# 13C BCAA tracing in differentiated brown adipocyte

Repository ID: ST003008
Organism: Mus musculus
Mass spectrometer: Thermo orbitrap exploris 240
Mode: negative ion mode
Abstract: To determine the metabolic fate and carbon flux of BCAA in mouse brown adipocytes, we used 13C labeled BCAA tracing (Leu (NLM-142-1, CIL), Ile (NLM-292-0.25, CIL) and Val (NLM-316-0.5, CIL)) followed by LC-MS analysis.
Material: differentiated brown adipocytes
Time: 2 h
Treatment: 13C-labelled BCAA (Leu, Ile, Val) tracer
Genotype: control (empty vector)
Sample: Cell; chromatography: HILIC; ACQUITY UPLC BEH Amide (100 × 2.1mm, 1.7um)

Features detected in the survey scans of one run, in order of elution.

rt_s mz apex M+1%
18 202.0788 7.0e6 14
32 255.2330 2.0e7 18
32 265.1480 3.1e6 12
32 283.2643 1.5e7 19
32 473.2825 5.5e6 32
32 351.2203 4.1e6 14
32 141.0170 3.4e6 -
32 379.2517 3.2e6 18
32 146.9660 2.7e6 -
32 116.9286 2.7e6 -
32 227.9973 1.7e6 9
32 89.0244 1.4e6 -
32 209.0853 1.4e6 9
32 172.9913 1.3e6 7
32 465.3042 1.1e6 29
32 337.2363 1.1e6 -
32 250.1449 6.8e6 15
32 155.0018 3.4e6 3
32 485.2825 3.3e6 33
33 339.1994 1.9e7 21
33 204.9465 1.3e6 -
33 325.1844 5.2e7 19
33 375.1727 1.9e6 23
34 311.1688 4.6e7 18
34 281.0596 1.8e6 24
34 272.1195 1.7e6 20
35 297.1531 2.3e7 16
35 287.1430 2.0e6 35
35 280.1351 1.5e6 -
36 339.2325 3.6e7 25
36 273.1273 2.4e7 27
36 165.0409 1.0e7 -
36 761.4134 6.8e6 45
36 777.4084 6.5e6 41
36 359.0624 6.2e6 11
36 242.0130 5.9e6 10
36 774.4339 3.2e6 -
36 734.3946 2.8e6 46
36 758.4390 2.6e6 48
36 337.2384 2.3e6 -
36 274.1252 2.0e6 -
36 203.0021 1.5e6 -
36 447.0639 1.3e6 -
37 313.0787 1.4e7 -
37 205.1598 8.8e6 -
37 267.1392 4.8e6 -
37 367.2122 4.6e6 -
37 155.0018 2.6e6 -
37 314.0777 2.5e6 11
37 497.0767 2.5e6 28
37 315.0756 1.9e6 -
37 373.0449 1.7e6 -
38 170.9855 1.0e8 -
38 172.9825 3.4e7 -
38 423.0577 4.4e6 21
38 355.2275 4.2e6 21
38 146.9660 4.1e6 -
38 112.9881 2.8e6 -
38 211.1340 2.2e6 -
39 202.0788 2.5e8 14
39 434.2659 7.6e7 24
39 374.2445 5.1e7 22
39 239.0598 3.0e7 6
39 437.2405 2.6e7 20
39 158.0612 1.1e7 11
39 410.2214 8.3e6 -
39 223.0284 5.9e6 5
39 481.2021 5.4e6 -
39 240.0594 4.1e6 -
39 359.0472 2.1e6 -
40 259.1116 2.2e6 -
42 473.2181 3.4e7 29
42 239.1290 2.4e7 -
42 146.9660 4.3e6 -
42 449.1739 4.0e6 -
42 119.9761 3.9e6 -
42 135.0452 1.1e6 -
42 429.2645 2.7e7 29
42 185.1547 5.1e6 -
42 121.0296 2.2e6 -
42 196.0252 1.5e6 -
42 272.0965 1.3e6 -
43 255.2330 1.3e8 17
43 283.2644 5.0e7 20
43 171.1391 4.0e7 -
43 281.2488 3.0e7 19
43 153.9816 2.6e7 -
43 227.2017 1.4e7 -
43 253.2175 1.2e7 -
43 199.1705 1.2e7 -
43 490.3023 8.2e6 -
43 293.1760 7.1e6 18
43 351.2204 5.3e6 14
43 241.2174 5.2e6 -
43 269.2487 3.1e6 -
43 213.1860 2.6e6 -
43 379.2519 2.4e6 -
43 80.9652 2.4e6 -
43 202.0851 1.9e6 -
43 225.1861 1.8e6 -
